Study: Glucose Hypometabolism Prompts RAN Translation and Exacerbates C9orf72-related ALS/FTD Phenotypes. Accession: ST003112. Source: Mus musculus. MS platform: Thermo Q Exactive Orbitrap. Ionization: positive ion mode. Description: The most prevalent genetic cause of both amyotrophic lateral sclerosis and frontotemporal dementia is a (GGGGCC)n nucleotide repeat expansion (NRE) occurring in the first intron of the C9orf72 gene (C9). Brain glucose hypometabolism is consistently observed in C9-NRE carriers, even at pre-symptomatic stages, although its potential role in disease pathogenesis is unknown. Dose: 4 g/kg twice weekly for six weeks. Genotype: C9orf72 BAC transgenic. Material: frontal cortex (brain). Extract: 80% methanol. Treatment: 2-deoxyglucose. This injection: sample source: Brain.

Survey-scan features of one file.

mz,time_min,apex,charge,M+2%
154.049,14.32,3.7e4,-,-
76.273,14.32,3.7e4,-,-
88.039,14.32,3.5e4,-,-
408.159,14.34,5.1e5,1,-
667.080,14.34,1.0e5,1,-
366.149,14.34,8.5e4,-,-
647.142,14.34,7.6e4,1,-
257.148,14.34,5.9e4,-,-
212.085,14.34,5.3e4,-,-
516.184,14.34,5.0e4,-,-
239.138,14.36,1.6e5,-,-
539.169,14.36,9.4e4,-,-
241.154,14.36,8.4e4,-,-
612.179,14.36,7.4e4,-,-
378.186,14.36,6.0e4,-,-
212.084,14.36,6.0e4,-,-
428.035,14.36,5.6e4,-,-
260.171,14.36,4.6e4,-,-
659.106,14.36,4.3e4,-,-
279.158,14.36,4.0e4,-,-
389.344,14.38,8.8e4,-,-
567.176,14.38,6.7e4,-,-
320.108,14.38,4.1e4,-,-
121.076,14.38,4.1e4,-,-
372.044,14.40,5.8e5,1,-
376.999,14.40,1.9e5,-,-
263.086,14.42,5.5e5,1,-
72.081,14.42,8.6e4,-,-
245.076,14.44,1.3e5,-,-
212.105,14.44,4.1e4,-,-
190.107,14.46,1.3e5,-,-
162.125,14.46,8.4e4,-,-
183.109,14.46,6.5e4,-,-
285.068,14.46,4.1e4,-,-
218.149,14.46,4.0e4,-,-
291.081,14.53,1.6e5,-,-
134.071,14.53,4.8e4,-,-
249.071,14.55,2.9e5,1,-
313.063,14.57,8.0e4,-,-
244.139,14.57,4.4e4,-,-
